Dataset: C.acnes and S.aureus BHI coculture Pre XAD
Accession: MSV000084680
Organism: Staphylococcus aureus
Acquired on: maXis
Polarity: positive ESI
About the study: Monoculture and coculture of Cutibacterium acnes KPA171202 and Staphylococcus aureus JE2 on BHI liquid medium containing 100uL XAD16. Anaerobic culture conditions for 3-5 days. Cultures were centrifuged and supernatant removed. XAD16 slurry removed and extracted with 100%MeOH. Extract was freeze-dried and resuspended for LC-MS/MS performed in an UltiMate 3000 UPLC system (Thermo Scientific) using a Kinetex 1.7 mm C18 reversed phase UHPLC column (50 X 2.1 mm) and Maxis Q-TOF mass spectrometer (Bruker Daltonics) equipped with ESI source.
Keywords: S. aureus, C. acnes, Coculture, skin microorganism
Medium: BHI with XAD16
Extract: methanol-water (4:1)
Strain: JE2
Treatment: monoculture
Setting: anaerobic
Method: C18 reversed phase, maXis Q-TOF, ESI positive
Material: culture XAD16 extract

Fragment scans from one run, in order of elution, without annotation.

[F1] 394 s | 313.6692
301.1281 9
274.1364 14
273.1347 100
206.0557 27
183.1489 3
178.0612 5
116.0706 6

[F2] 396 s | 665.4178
244.1291 22
229.1558 22
221.1373 13
191.1257 17
177.1104 63
147.1014 16
133.0860 100
131.0887 13
129.0906 15
101.0629 14

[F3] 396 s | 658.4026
326.2078 21
245.1134 34
244.1285 19
235.1567 20
229.1555 33
221.1379 24
191.1273 25
177.1120 66
147.1028 16
133.0857 100

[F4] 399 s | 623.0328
623.0319 98
558.0159 32
541.0076 14
540.0052 100
477.9890 37
475.9926 25
455.9861 20
415.9721 15
413.9761 16
393.9701 22

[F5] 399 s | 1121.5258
1121.5250 100
1105.5055 4
1104.5039 7
781.4570 3
595.3204 5
594.3284 10
366.2211 5
365.2202 6
344.1824 3
337.2286 3

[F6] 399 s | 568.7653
397.2089 51
369.2130 28
312.1541 34
284.1243 67
214.1178 28
201.1245 40
186.1235 100
177.1125 33
169.0988 22
133.0858 32

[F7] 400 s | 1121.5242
1121.5227 100
1105.5018 8
1104.4993 15
926.4915 10
781.4393 6
594.3245 10
583.3211 10
344.1772 8
245.1136 8
229.1571 7

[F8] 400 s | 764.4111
490.1571 45
247.0708 34
244.1275 35
229.1552 45
221.1392 31
201.1223 25
191.1268 26
177.1120 100
176.0364 48
133.0872 99

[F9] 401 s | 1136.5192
1136.5211 100
924.4108 32
923.4121 94
826.4363 27
825.4347 60
709.3890 37
610.3157 36
496.2792 33
397.2070 44
284.1250 33

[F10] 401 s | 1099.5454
595.3248 36
594.3214 100
366.2199 25
365.2167 88
359.1589 17
344.1775 10
337.2215 33
245.1134 18
230.1166 30
227.1047 10

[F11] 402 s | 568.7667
496.2772 17
397.2062 46
369.2129 19
312.1555 30
284.1245 65
214.1182 18
201.1230 35
186.1237 100
169.0972 13
133.0863 16

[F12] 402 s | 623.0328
623.0322 100
558.0180 30
541.0078 13
540.0070 85
477.9904 34
475.9940 22
455.9876 15
415.9734 14
413.9778 12
393.9711 21

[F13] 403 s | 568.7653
496.2769 16
397.2081 43
369.2121 21
312.1562 32
284.1238 75
266.1506 13
214.1186 23
201.1232 37
186.1236 100
169.0975 15

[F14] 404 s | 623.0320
623.0313 100
558.0152 31
541.0084 13
540.0055 86
477.9879 39
475.9930 20
455.9879 19
415.9736 12
393.9706 24
331.9535 12

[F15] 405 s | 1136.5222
1136.5223 93
1038.5438 24
924.4149 42
923.4109 100
826.4358 27
825.4327 59
709.3854 31
496.2759 35
397.2075 45
284.1243 29

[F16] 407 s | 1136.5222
1136.5234 100
924.4155 44
923.4127 93
826.4338 27
825.4357 55
709.3873 24
610.3165 25
496.2749 32
397.2089 37
284.1252 21

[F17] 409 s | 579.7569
284.1250 11
214.1174 21
191.1284 16
187.1249 11
186.1239 100
177.1135 43
173.1148 11
169.0959 11
147.1017 15
133.0859 68

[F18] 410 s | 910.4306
910.4329 100
798.3475 6
797.3432 9
649.3292 4
405.2118 3
383.2329 3
344.1838 2
284.1246 3
245.1143 3
215.1375 3

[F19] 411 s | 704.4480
235.1557 19
221.1389 15
191.1270 25
177.1120 67
173.1169 11
173.0966 13
147.1038 18
134.0890 11
133.0859 100
129.0918 10

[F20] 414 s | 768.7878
459.2239 36
346.1430 100
318.1485 95
300.1344 28
254.1503 22
244.1295 60
233.0595 54
230.1129 21
177.1123 32
133.0864 59

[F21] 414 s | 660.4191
267.1335 28
246.1162 9
245.1133 100
191.1275 11
177.1123 27
173.0998 8
147.1013 10
146.0956 6
133.0859 41
131.0901 7

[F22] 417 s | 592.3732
266.1286 34
221.1391 22
205.1417 16
199.0926 20
191.1274 37
177.1119 95
147.1017 26
133.0865 100
129.0905 18
102.0692 18

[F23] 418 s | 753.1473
490.1562 48
375.1355 22
244.0933 22
235.1548 20
229.1525 28
191.1263 24
177.1109 58
176.0371 40
147.1018 27
133.0858 100

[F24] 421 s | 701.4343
235.1525 25
230.1133 31
221.1390 22
202.1180 16
195.1150 16
191.1269 34
180.1036 19
177.1124 73
147.1035 28
133.0856 100

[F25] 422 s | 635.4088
235.1555 11
191.1276 21
177.1120 76
173.1175 13
147.1017 21
133.0860 100
131.0882 18
129.0923 12
109.0760 12
102.0688 21

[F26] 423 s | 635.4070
235.1538 15
221.1405 14
191.1270 23
177.1126 70
173.1161 16
147.1029 28
146.0946 13
133.0859 100
129.0911 13
102.0675 13

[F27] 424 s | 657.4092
229.1576 14
209.1264 17
191.1262 31
180.1065 17
178.1127 15
177.1122 80
173.1157 17
147.1026 28
133.0860 100
129.0927 14

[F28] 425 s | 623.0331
623.0311 99
558.0164 35
541.0088 14
540.0057 100
477.9902 40
475.9935 22
455.9871 19
413.9755 16
393.9712 24
331.9534 13

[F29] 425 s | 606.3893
221.1377 11
195.1176 14
191.1285 27
180.1044 12
177.1117 71
173.1161 13
147.1017 27
133.0861 100
131.0898 12
129.0904 14

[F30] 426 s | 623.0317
623.0316 100
558.0167 31
541.0069 12
540.0049 100
477.9901 36
475.9942 20
455.9866 22
415.9729 16
413.9766 13
393.9701 22

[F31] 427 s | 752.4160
474.1625 100
359.1388 46
248.1058 41
244.0943 50
231.0785 45
229.1516 40
201.1247 68
177.1121 73
133.0858 99
129.1000 39

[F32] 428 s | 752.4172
474.1650 85
456.1571 57
359.1386 49
244.1290 44
244.0919 79
231.0793 100
229.1205 43
201.1234 96
177.1111 72
133.0857 77

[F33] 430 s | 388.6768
383.1907 7
340.1522 8
225.1231 12
223.1420 7
203.1030 100
198.1307 10
197.1280 55
185.0923 8
159.0758 26
136.0751 60

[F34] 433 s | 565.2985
468.2455 23
339.2002 14
230.1137 100
226.1185 37
221.0924 28
213.0871 18
194.0996 14
193.0970 70
177.1123 18
133.0858 27

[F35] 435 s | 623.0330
623.0318 99
558.0146 35
540.0056 100
477.9902 36
475.9932 22
455.9874 18
415.9725 12
413.9767 14
393.9713 21
331.9554 13

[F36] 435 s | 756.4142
490.1603 37
247.0719 30
235.1554 27
230.1144 25
229.1528 33
201.1261 43
191.1293 48
177.1128 54
176.0389 37
133.0865 100

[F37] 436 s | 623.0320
623.0322 100
558.0175 36
540.0060 98
477.9897 41
475.9958 25
455.9867 18
415.9720 13
413.9771 14
393.9711 22
331.9536 12

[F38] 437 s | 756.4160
490.1603 54
344.1779 40
229.1551 32
229.1200 37
201.1226 31
191.1265 32
177.1132 52
176.0380 54
133.0857 100
129.0963 43

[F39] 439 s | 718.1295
244.1282 16
229.1546 26
221.1367 21
215.1350 15
191.1268 34
178.1171 13
177.1130 69
173.1156 21
147.1005 40
133.0858 100

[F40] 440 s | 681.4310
229.1545 34
221.1412 21
205.1430 24
191.1298 33
177.1130 83
173.1168 27
173.0974 25
147.1008 28
133.0866 100
129.0894 26

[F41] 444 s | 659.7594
244.1297 15
235.1507 14
230.1157 14
229.1576 13
199.0937 26
191.1268 42
177.1120 68
147.1015 37
133.0856 100
129.0909 20

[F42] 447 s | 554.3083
455.2689 23
360.1906 16
342.1823 31
281.1860 25
246.1141 14
245.1144 100
229.1531 17
182.1166 17
154.1221 15
133.0853 13

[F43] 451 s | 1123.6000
653.3730 42
652.3673 76
583.3214 58
540.2938 33
539.2866 100
511.2898 41
472.2402 30
392.2192 45
344.1819 88
295.1655 62

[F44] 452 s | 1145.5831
1145.5829 100
1046.5173 3
473.2786 3
440.2465 3
374.1666 3
344.1883 4
331.1449 3
330.1550 3
295.1829 3
245.1117 4

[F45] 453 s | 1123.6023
653.3713 42
652.3705 97
583.3272 49
540.2897 57
539.2873 100
511.2940 48
472.2378 39
392.2178 58
344.1807 75
295.1643 66

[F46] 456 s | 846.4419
438.1993 5
437.1935 100
416.2151 11
415.2109 47
281.1386 16
229.1557 3
135.0800 22
133.0860 6
120.0877 4
119.0849 38

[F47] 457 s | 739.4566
438.1985 21
437.1917 100
360.1590 28
332.1646 32
326.1530 28
247.0756 70
244.1298 16
177.1124 32
176.0367 12
133.0837 21

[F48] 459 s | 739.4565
459.2239 14
438.1997 13
437.1937 43
365.2163 15
360.1580 50
332.1614 53
247.0749 100
219.0814 13
218.1541 16
176.0371 29

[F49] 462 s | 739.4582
478.3052 12
437.1927 12
365.2164 17
360.1566 58
332.1632 56
247.0747 100
219.0796 19
218.1510 15
176.0374 35
129.1012 15

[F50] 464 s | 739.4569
459.2281 13
365.2169 19
360.1581 70
332.1622 50
314.1525 12
258.1502 12
247.0758 100
219.0806 13
218.1512 12
176.0377 51

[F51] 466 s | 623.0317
623.0326 100
558.0159 32
541.0109 12
540.0067 97
477.9886 36
475.9935 22
455.9864 17
415.9720 15
413.9768 14
393.9723 19

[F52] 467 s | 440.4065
440.4113 36
341.3257 32
340.3226 100
301.2934 10
300.2889 27
284.2638 19
283.2633 88
280.1508 8
263.0842 9
102.0899 11

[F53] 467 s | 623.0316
623.0296 92
558.0166 35
541.0086 11
540.0046 100
477.9884 38
475.9933 26
455.9853 19
415.9724 15
413.9762 15
393.9681 20

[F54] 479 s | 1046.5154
1046.5203 100
917.4828 2
798.3321 3
652.3878 2
638.3710 3
344.1844 2
274.0915 3
245.1139 9
213.1217 2
211.1468 4

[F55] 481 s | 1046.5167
1046.5133 100
849.4158 2
583.3228 3
530.2416 3
502.1280 2
428.2153 3
344.1770 3
320.1568 3
302.1725 2
245.1109 4

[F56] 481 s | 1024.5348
653.3682 24
652.3732 53
583.3217 45
540.2910 32
539.2853 100
511.2917 33
392.2156 70
373.1718 21
295.1666 71
245.1128 53

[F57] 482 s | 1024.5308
652.3726 54
583.3228 49
540.2891 29
539.2869 100
511.2921 38
392.2178 76
355.1649 20
314.1857 24
295.1649 76
245.1129 49

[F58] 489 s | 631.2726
276.1234 11
258.1089 14
255.1501 10
241.0868 21
231.1178 16
230.0981 11
229.1535 15
229.0986 100
184.0767 30
130.0521 9

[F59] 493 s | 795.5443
795.5499 100
711.2966 13
574.2140 42
460.1935 16
459.1890 63
412.1872 14
411.1929 20
362.1332 13
204.1080 11
203.1026 41

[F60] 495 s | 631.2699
485.1989 8
258.1073 18
241.0861 9
231.0979 6
230.1016 9
229.0977 100
223.0791 5
184.0765 19
183.0918 12
147.0753 14

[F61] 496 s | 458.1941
299.1959 11
277.1007 8
255.1722 8
230.1532 13
229.1555 100
207.1418 12
207.1129 10
202.0517 20
189.0844 9
131.0047 9

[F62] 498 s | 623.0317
623.0322 90
558.0156 32
540.0057 100
477.9877 37
475.9938 24
455.9871 21
415.9698 17
413.9748 17
393.9697 19
331.9532 11

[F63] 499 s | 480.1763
478.2735 11
368.0915 12
367.0950 100
321.1974 11
294.1737 9
270.0437 26
251.1374 11
237.0857 8
235.1690 8
172.1151 9

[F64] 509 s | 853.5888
853.5878 100
526.2552 5
327.1634 6
312.9877 4
260.0947 5
244.1237 5
229.1509 6
191.0470 5
187.1101 4
170.0598 6

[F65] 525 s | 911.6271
911.6258 100
637.2679 5
559.3142 6
549.2269 6
508.1862 5
381.2760 5
261.1514 5
245.1139 5
230.1150 6
229.1550 7

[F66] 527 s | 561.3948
561.3965 100
559.5187 13
455.2637 6
358.2071 6
342.1797 9
310.3072 6
282.2815 8
229.1568 9
181.0845 7
120.0809 8

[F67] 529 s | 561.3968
561.3973 100
559.5226 12
517.2840 7
499.2646 8
310.3127 12
237.1172 7
229.1461 9
217.1304 14
175.0901 7
109.1016 10

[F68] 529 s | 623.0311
623.0324 100
558.0170 30
541.0090 12
540.0067 99
477.9899 40
475.9930 22
455.9866 23
415.9712 16
413.9773 14
393.9703 18

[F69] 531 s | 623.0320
623.0306 100
558.0143 36
541.0068 13
540.0063 96
477.9898 41
475.9927 25
455.9873 22
415.9702 12
413.9758 15
393.9708 23

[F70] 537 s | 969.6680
969.6671 100
967.4970 3
709.5155 3
580.1107 4
396.1109 3
314.1406 3
298.1745 3
246.1228 3
244.1287 4
230.1108 3

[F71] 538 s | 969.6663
969.6685 100
967.6453 6
697.3760 3
531.1992 5
401.1905 3
326.2079 5
270.1432 3
245.1365 5
245.1158 4
228.1438 3

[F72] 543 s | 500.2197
370.1277 10
369.1241 100
261.0733 4
256.2645 4
229.1537 5
181.1010 4
179.0843 5
169.0773 5
136.0668 5
132.1013 13

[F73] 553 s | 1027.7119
1027.7104 100
1025.6909 4
1025.5696 4
828.4510 4
827.4240 6
474.1860 3
366.2175 5
316.9943 3
245.1143 5
175.1329 6

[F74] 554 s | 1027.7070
1027.7128 100
1025.6846 6
827.4313 8
583.3163 5
455.2610 5
344.1883 4
284.1165 7
245.1021 5
188.1100 4
176.0611 5

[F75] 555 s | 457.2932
457.2932 100
455.2747 7
455.1992 5
301.1546 6
266.0528 5
254.1007 6
229.0558 6
213.0588 12
182.0594 6
181.0024 8

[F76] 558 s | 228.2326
228.2311 19
199.1816 4
184.0959 12
183.0919 100
148.0880 13
144.0421 4
142.0669 4
128.0467 4
124.0914 6
107.0605 4

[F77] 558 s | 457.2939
457.2924 100
301.1524 5
267.1954 5
227.1056 5
204.0446 5
182.1264 5
165.0935 11
141.1012 5
130.0455 5
113.1023 5

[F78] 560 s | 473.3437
473.3431 100
471.3216 4
471.2701 5
291.1371 7
267.1152 4
221.1263 6
213.0524 5
185.0818 7
167.0650 5
155.1220 7

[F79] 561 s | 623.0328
623.0316 95
558.0163 34
541.0063 13
540.0060 100
477.9897 37
475.9923 21
455.9864 17
415.9718 15
413.9767 14
393.9704 20

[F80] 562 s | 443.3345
443.3341 100
441.3217 4
310.1172 21
292.1158 4
271.0927 7
266.1275 16
227.0757 5
223.0904 5
213.0627 11
185.0696 8

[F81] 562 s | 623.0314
623.0313 96
558.0151 34
541.0062 11
540.0061 100
477.9895 39
475.9922 25
455.9886 19
415.9705 15
413.9780 13
393.9700 21

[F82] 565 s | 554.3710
554.3701 100
551.6317 12
505.3342 8
429.2842 7
389.2505 13
331.2089 8
299.0549 9
233.1739 21
175.1301 12
117.0922 9

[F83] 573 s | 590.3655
590.3692 100
588.5513 44
587.5490 94
531.3443 16
530.3488 55
470.3241 24
418.2220 22
280.1596 31
262.1429 25
234.1494 14

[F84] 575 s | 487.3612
487.3610 100
485.3372 5
444.3425 11
440.2275 3
249.1583 4
248.9941 4
215.0828 4
199.0939 3
171.0598 3
170.0639 7

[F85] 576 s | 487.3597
487.3612 100
485.3427 7
444.3515 14
429.3271 3
305.1775 4
258.0952 3
233.0020 4
231.1746 4
170.0623 13
142.0900 3

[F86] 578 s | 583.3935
583.3879 100
581.4200 10
558.0159 39
421.2547 21
389.2523 15
367.2248 10
313.1971 12
247.1323 9
175.1332 9
117.0919 14

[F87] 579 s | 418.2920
418.2909 100
381.2847 31
336.2217 17
306.1651 23
297.0853 5
237.1275 6
236.1300 6
171.1409 6
169.0931 5
120.0804 6

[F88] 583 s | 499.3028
499.3011 100
388.1924 7
277.2175 9
236.9556 8
223.1002 8
212.2357 9
209.0885 10
193.0954 12
165.0923 12
127.0996 8

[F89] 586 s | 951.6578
951.6606 100
949.4102 2
891.5256 1
624.2908 2
525.2164 2
494.2502 1
394.0834 1
379.0979 1
152.0595 2
101.1004 2

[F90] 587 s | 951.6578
951.6564 100
949.4228 3
892.5486 1
592.3234 1
525.2408 1
339.1992 1
268.0603 1
229.1277 1
158.1313 2

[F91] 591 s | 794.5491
664.4540 27
663.4515 68
608.3977 41
607.3909 90
552.3309 22
551.3278 100
496.2663 29
495.2646 66
439.2001 14
132.1024 25

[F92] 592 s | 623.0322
623.0327 97
558.0170 32
541.0096 11
540.0063 100
477.9898 39
475.9940 21
455.9890 21
415.9729 14
413.9778 12
393.9701 19

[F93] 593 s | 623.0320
623.0325 100
558.0175 36
540.0066 96
477.9887 37
475.9934 21
455.9865 17
415.9725 14
413.9773 12
393.9719 19
331.9550 13

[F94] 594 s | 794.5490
664.4567 26
663.4528 57
608.3943 38
607.3906 89
552.3323 30
551.3269 100
496.2676 27
495.2653 64
439.2035 12
132.1031 22

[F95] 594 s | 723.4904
686.4370 26
685.4341 100
664.4521 9
663.4519 19
608.3923 14
607.3888 35
552.3321 18
551.3273 44
496.2677 14
495.2651 44

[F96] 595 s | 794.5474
664.4579 34
663.4545 65
608.3955 34
607.3909 86
552.3329 30
551.3274 100
496.2700 25
495.2658 64
439.2005 9
132.1028 22

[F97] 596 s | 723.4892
686.4384 29
685.4346 100
664.4554 11
663.4517 23
608.3934 17
607.3897 43
552.3294 20
551.3281 54
496.2684 18
495.2660 52

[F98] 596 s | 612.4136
612.4152 100
505.3345 14
447.2995 19
389.2501 12
331.2115 8
313.2003 11
308.1511 8
233.1739 16
175.1322 13
117.0908 12

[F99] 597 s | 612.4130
612.4138 100
563.3774 10
506.3418 12
505.3313 9
447.2877 36
389.2504 22
313.1941 12
308.1485 10
233.1736 20
117.0897 14

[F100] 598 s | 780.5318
664.4568 28
663.4518 50
608.3940 50
607.3909 86
552.3312 31
551.3285 100
496.2682 21
495.2668 73
439.2005 12
118.0851 11

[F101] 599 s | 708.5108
664.4583 21
663.4532 41
608.3918 37
607.3899 83
552.3339 45
551.3256 100
496.2699 35
495.2684 68
439.2062 14
244.1284 29

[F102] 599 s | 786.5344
663.4504 8
608.3965 8
607.3984 12
552.3318 7
551.3296 16
497.2733 5
496.2649 6
495.2658 10
125.0829 27
124.0872 100

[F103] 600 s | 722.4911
685.4349 98
664.4573 18
663.4542 39
608.3947 35
607.3901 74
552.3317 37
551.3279 100
496.2696 27
495.2654 93
439.2026 16

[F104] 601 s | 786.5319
664.4614 6
663.4506 8
609.3977 5
608.3959 7
607.3895 19
552.3280 7
551.3300 25
495.2657 15
125.0836 28
124.0872 100

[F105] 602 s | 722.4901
685.4355 89
664.4567 17
663.4539 40
608.3939 32
607.3911 77
552.3330 39
551.3280 100
496.2693 29
495.2663 97
439.2030 15

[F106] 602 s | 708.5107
664.4517 15
663.4523 33
608.4050 20
607.3879 63
552.3313 39
551.3306 88
496.2704 25
495.2650 100
439.2050 12
244.1286 23

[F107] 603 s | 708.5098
664.4578 15
663.4532 47
608.3895 25
607.3903 88
553.3362 12
552.3303 25
551.3258 100
496.2700 32
495.2651 96
244.1277 26

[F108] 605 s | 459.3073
459.3074 100
457.3509 54
348.1338 2
312.1897 3
253.1412 2
188.0827 2
182.0909 3
147.0819 3
121.1006 2
110.1068 2

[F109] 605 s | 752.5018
685.4367 38
664.4633 27
663.4536 74
608.3914 39
607.3893 100
552.3317 36
551.3263 90
496.2632 34
495.2678 93
439.1989 32

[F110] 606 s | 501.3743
501.3786 100
499.3962 4
499.2969 5
485.3093 6
461.2749 11
273.0865 3
244.1622 3
211.1069 3
208.1354 3
158.0543 4

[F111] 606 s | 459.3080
459.3096 100
457.3477 76
457.2811 4
330.1497 3
256.1307 3
215.1232 3
199.1109 2
139.0619 2

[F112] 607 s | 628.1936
373.0840 23
359.0293 24
356.0694 39
355.0705 100
303.0218 20
300.0645 19
299.0609 62
285.0121 57
225.0431 35
223.0631 71

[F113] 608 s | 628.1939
359.0285 41
357.0665 27
356.0701 37
355.0708 100
303.0201 23
299.0612 83
285.0117 57
225.0431 35
223.0643 68
167.0571 24

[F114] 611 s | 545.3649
545.3657 100
543.3796 10
432.2318 6
430.2864 6
429.2817 7
305.1389 5
295.1872 10
185.0817 7
183.0634 10
157.1248 13

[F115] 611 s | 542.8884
540.5280 32
487.3190 25
482.3815 36
429.2852 27
331.2048 23
295.1913 25
284.2963 24
215.1612 25
157.1223 100
115.0782 35

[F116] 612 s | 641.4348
641.4355 100
639.4352 17
563.3756 17
506.3362 18
505.3347 28
447.2945 26
389.2479 17
280.1574 35
175.1316 30
117.0897 33

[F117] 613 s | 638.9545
563.3762 65
505.3363 68
477.3152 50
447.2918 61
389.2487 90
331.2095 38
280.1507 100
233.1756 56
175.1361 40
117.0901 97

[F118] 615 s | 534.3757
429.2820 27
403.2042 39
299.3092 37
295.1903 36
282.2804 100
281.2941 32
233.1790 24
215.1704 25
157.1214 88
115.0797 26
